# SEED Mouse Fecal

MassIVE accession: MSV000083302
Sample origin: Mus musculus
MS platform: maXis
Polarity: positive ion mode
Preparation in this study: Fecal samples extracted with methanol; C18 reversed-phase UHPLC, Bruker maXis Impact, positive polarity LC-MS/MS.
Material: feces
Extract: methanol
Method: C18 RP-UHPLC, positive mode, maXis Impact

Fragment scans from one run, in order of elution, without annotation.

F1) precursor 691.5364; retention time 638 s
strong (>30%): 691.537
medium (5-30%): 123.041 329.152 353.262
weak (<5%): 137.055 177.087 181.081 183.059 193.081 195.096 197.075 209.076 235.124 237.106 255.117 313.156 351.212 361.264 385.177 387.192 689.365 689.469

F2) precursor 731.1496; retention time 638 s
strong (>30%): 731.149
medium (5-30%): 123.039
weak (<5%): 137.056 179.102 181.081 195.100 197.075 209.074 211.092 237.108 253.134 255.116 283.109 295.149 313.160 329.153 369.179 427.227 727.605 728.584 729.386 729.597

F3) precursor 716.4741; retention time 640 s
strong (>30%): 716.474
medium (5-30%): 123.040
weak (<5%): 137.055 181.079 183.062 195.097 197.075 209.077 235.131 237.106 255.119 269.132 295.146 311.140 329.153 341.152 387.191 399.192 403.188 655.592 713.590 714.595

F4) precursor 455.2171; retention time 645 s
strong (>30%): 121.060 123.041 137.056 179.067 181.082 193.081 195.097 197.077 209.076 237.107 255.118 267.119
medium (5-30%): 165.052 179.104 183.061 223.094 225.067 235.128 251.087 251.123 325.158 455.217

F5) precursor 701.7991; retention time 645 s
strong (>30%): 701.799
medium (5-30%): 123.040 209.075 255.116 329.153 699.603
weak (<5%): 137.056 179.065 181.082 193.083 195.098 197.075 211.092 221.113 223.090 237.104 253.103 311.141 385.176 387.193 698.638 699.344

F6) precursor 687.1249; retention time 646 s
strong (>30%): 687.123
medium (5-30%): 123.041 329.152 685.426
weak (<5%): 137.057 181.082 193.083 195.097 197.075 237.107 253.102 255.116 267.117 295.147 311.142 341.153 369.183 385.178 438.282 467.304 627.560 685.568

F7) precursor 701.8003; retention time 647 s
strong (>30%): 701.799
medium (5-30%): 123.040 137.056 181.080 195.096 197.076 209.076 211.092 255.118 329.153 699.610
weak (<5%): 163.070 193.080 251.124 267.117 295.151 313.157 341.150 385.180 387.191 698.627 699.334

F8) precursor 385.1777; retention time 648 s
strong (>30%): 123.040 181.081 183.060 255.117
medium (5-30%): 121.061 123.080 125.020 137.057 138.062 163.070 179.066 179.103 195.097 197.077 209.077 235.127 237.106 251.122 253.142 311.138 383.201 385.178

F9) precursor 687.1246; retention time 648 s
strong (>30%): 687.123
medium (5-30%): 329.153 685.427
weak (<5%): 123.040 137.056 181.081 183.060 195.096 197.076 209.076 237.106 253.102 255.117 311.138 313.159 381.182 385.176 389.241 409.259 438.282 627.556 685.561

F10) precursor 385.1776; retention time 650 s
strong (>30%): 123.040 181.082 183.062 255.117
medium (5-30%): 121.061 125.018 137.057 163.071 165.050 179.065 179.104 193.080 195.096 197.074 209.078 223.090 237.106 253.101 256.121 295.148 383.197 385.181

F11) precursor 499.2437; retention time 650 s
strong (>30%): 123.041 137.056 177.085 181.081 195.097 197.075 209.076 223.090 235.128 237.107 253.099 253.135 255.116 497.262
medium (5-30%): 179.064 179.102 183.061 193.080 251.123 269.129 295.148 309.166

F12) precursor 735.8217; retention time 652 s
strong (>30%): 735.821
medium (5-30%): 123.041
weak (<5%): 137.056 179.062 181.081 183.061 193.080 195.099 197.075 209.076 211.090 223.089 237.108 253.102 255.118 267.117 329.150 387.190 399.192 403.187 427.224 733.529

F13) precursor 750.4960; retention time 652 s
strong (>30%): 750.497
medium (5-30%): 123.040 197.077 209.074 255.118
weak (<5%): 137.055 153.051 181.080 183.063 195.097 211.093 223.093 237.106 295.146 313.156 329.155 343.173 385.186 387.194 403.188 443.217 747.396

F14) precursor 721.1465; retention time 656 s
strong (>30%): 721.146
medium (5-30%): 123.041 685.425
weak (<5%): 137.056 181.082 183.061 193.082 195.096 197.076 209.076 211.091 237.106 255.118 277.137 283.111 295.149 329.151 341.154 383.191 385.178 387.192 403.187

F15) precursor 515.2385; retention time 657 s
strong (>30%): 123.040 137.055 181.081 193.082 195.098 197.076 209.075 237.107 255.118 513.259
medium (5-30%): 121.062 179.066 211.092 221.110 223.091 251.122 253.100 283.260 311.142 313.157 325.155 512.498

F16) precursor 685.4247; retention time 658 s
strong (>30%): 685.425
weak (<5%): 123.041 137.057 181.082 193.079 195.098 197.076 209.076 237.107 251.122 255.117 267.116 325.157 329.152 385.179

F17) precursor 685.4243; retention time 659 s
strong (>30%): 685.424

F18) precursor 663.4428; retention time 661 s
strong (>30%): 439.196 495.259 496.262 551.320 607.380
medium (5-30%): 383.134 440.199 552.325 608.381 663.440
weak (<5%): 123.040 197.076 329.153 384.138 497.265 553.328 609.390

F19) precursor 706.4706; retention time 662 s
strong (>30%): 706.470
weak (<5%): 123.039 137.056 181.081 193.081 197.076 209.075 211.090 237.106 251.122 255.116 293.130 295.148 329.154 345.144 381.181 385.177 403.191 438.288 447.282 551.320 607.382

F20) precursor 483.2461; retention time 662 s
strong (>30%): 123.040 137.057 177.087 181.080 195.096 197.077 209.077 223.090 235.127 237.105 251.123 255.117 277.135 295.147 481.239
medium (5-30%): 153.049 163.073 164.079 179.066 193.079 221.111 351.172

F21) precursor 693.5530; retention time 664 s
strong (>30%): 693.553
medium (5-30%): 353.262
weak (<5%): 115.036 123.040 137.056 181.082 195.097 197.077 209.076 211.092 221.110 223.089 237.107 255.117 329.152 341.152 354.265 363.280 369.186 381.184 385.177 387.190

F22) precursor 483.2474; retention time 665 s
strong (>30%): 121.062 123.040 137.055 179.066 181.081 183.062 195.096 197.078 209.075 221.115 223.090 235.127 237.105 295.146 481.235 481.269 483.249
medium (5-30%): 177.086 193.082 255.118 277.139 293.131

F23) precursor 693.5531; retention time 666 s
strong (>30%): 693.553
medium (5-30%): 123.040 353.260
weak (<5%): 137.056 179.066 181.081 193.079 195.096 197.075 209.074 221.114 237.107 251.120 255.116 283.109 323.142 329.153 369.183 385.177 387.197 403.188 691.373

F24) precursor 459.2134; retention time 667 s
strong (>30%): 123.040 137.055 181.082 195.096 197.076 255.116 269.130
medium (5-30%): 121.062 165.048 179.066 183.060 193.079 223.088 235.128 237.105 253.101 267.119 327.175 329.149 403.276 457.320 457.344

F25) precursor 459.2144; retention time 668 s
strong (>30%): 123.040 137.055 181.082 183.060 195.097 197.075 255.116 269.130 457.339
medium (5-30%): 121.060 179.065 193.080 209.075 223.090 237.107 251.125 253.102 253.136 325.158 329.155 457.232 459.218

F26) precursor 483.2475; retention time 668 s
strong (>30%): 123.040 137.056 177.085 179.066 181.082 193.080 195.098 197.077 209.075 221.112 223.090 237.105 251.122 295.145 481.237 481.264 483.249
medium (5-30%): 179.102 205.083 255.118 277.139 291.151

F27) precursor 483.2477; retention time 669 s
strong (>30%): 123.040 137.056 181.082 193.084 195.096 197.076 235.128 237.107 255.115 295.149 481.249
medium (5-30%): 121.061 177.086 179.065 183.059 209.076 221.112 223.091 251.122 277.140 351.171 483.251

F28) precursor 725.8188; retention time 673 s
strong (>30%): 725.818
medium (5-30%): 685.422 686.428
weak (<5%): 123.040 137.056 181.082 197.075 209.075 211.090 237.107 251.124 253.101 255.119 267.114 325.156 329.153 369.182 387.196 438.280 467.303 496.316 723.371

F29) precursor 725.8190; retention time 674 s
strong (>30%): 725.817
medium (5-30%): 685.429
weak (<5%): 123.041 137.056 181.081 193.081 195.096 197.076 209.075 237.107 255.115 267.118 295.147 311.142 329.151 341.149 369.185 385.176 403.188 409.258 447.288 686.424

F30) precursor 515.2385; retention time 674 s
strong (>30%): 123.040 137.056 181.081 193.082 195.097 197.074 209.076 255.116
medium (5-30%): 211.091 221.114 223.091 235.129 237.106 251.124 256.262 267.116 269.132 271.111 311.140 325.156 512.491 513.257

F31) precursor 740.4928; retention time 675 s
strong (>30%): 740.493
medium (5-30%): 123.040 137.055 255.117
weak (<5%): 181.082 193.081 197.075 209.074 211.092 221.111 237.108 251.123 253.099 253.139 267.118 313.156 323.138 329.153 341.159 387.195 397.177 399.190

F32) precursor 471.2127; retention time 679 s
strong (>30%): 123.041 183.060 193.082 195.095 197.077 209.077 223.092 237.108 255.117
medium (5-30%): 137.056 179.068 179.103 181.082 207.096 235.127 251.087 251.120 253.135 265.103 267.118 281.135 337.155

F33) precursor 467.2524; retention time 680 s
strong (>30%): 123.040 137.056 181.082 193.082 195.097 209.076 221.115 223.090 235.127 237.108 293.133 465.235
medium (5-30%): 121.059 177.087 207.095 237.144 251.120 265.102 267.119 277.135 465.278 467.250

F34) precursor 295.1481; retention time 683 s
strong (>30%): 179.067 221.112 237.106 293.170
medium (5-30%): 119.953 123.039 123.079 137.095 165.054 165.087 179.101 183.063 195.098 207.096 223.092 235.094 235.130 236.127 238.111 267.114 293.132 295.148

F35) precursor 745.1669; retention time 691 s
strong (>30%): 745.166
medium (5-30%): 123.041
weak (<5%): 137.056 181.082 193.081 197.074 209.076 211.090 237.105 251.122 255.119 329.153 341.154 367.171 369.184 385.177 387.193 403.192 467.306 496.318 743.595 743.652

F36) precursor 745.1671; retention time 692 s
strong (>30%): 745.167
weak (<5%): 123.041 137.056 181.081 193.084 195.098 197.076 209.076 211.091 237.106 253.103 255.117 267.116 269.133 311.144 329.151 381.183 385.179 443.222 447.283 741.656 743.358

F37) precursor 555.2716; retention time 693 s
strong (>30%): 123.041 137.056 179.066 181.082 193.082 195.097 197.077 209.076 221.113 223.091 235.126 237.109 255.117 295.147 309.163 552.628
medium (5-30%): 177.087 207.097 253.105 267.117 283.109 555.268

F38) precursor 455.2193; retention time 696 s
strong (>30%): 123.041 137.057 179.066 181.081 183.062 193.080 195.097 197.075 209.075 223.091 237.107 251.123 255.117 267.118
medium (5-30%): 121.062 179.101 187.033 191.065 211.092 253.138 295.149 453.254

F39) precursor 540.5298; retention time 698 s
strong (>30%): 123.041 181.081 193.081 209.077 282.276 284.291 295.150 300.287 540.529
medium (5-30%): 137.056 177.086 179.102 195.098 221.112 223.091 235.128 237.107 251.121 255.117 279.120 293.169 301.294

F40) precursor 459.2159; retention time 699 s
strong (>30%): 123.041 137.056 181.084 183.062 197.077 237.108 255.119
medium (5-30%): 121.061 165.051 193.080 195.097 209.077 211.090 237.143 251.123 253.102 269.133 271.113 329.154 457.242 457.340 459.220

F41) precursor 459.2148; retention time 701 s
strong (>30%): 123.041 137.056 181.080 183.062 195.096 197.077 255.119 269.134
medium (5-30%): 165.053 179.065 193.081 209.077 211.092 237.108 251.124 253.101 311.144 325.158 327.139 329.154 457.226 457.346

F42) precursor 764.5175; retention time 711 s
strong (>30%): 764.518
weak (<5%): 123.041 137.056 179.068 181.084 183.064 195.098 197.077 209.077 211.092 237.109 251.123 253.103 255.119 267.118 271.113 329.157 385.176 387.197 403.185 438.281 459.218

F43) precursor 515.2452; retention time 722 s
strong (>30%): 123.042 137.057 181.084 195.099 197.077 209.077 223.092 237.109 255.120 513.266
medium (5-30%): 179.066 179.104 183.063 193.083 211.093 221.114 253.107 267.119 309.129 309.166 325.162 512.497

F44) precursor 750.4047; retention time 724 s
strong (>30%): 709.378 710.381 711.377
medium (5-30%): 712.379
weak (<5%): 123.042 255.121 693.343 713.383

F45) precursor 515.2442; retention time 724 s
strong (>30%): 123.042 137.059 179.067 181.083 195.099 197.078 209.079 237.109 255.119
medium (5-30%): 165.052 183.064 193.084 211.093 223.094 251.124 253.139 256.263 267.121 269.135 325.162 512.501 513.264

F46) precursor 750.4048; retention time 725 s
strong (>30%): 709.378 710.382 711.378
medium (5-30%): 712.381
weak (<5%): 123.042 137.057 197.080 211.093 255.119 329.158 693.343 713.382
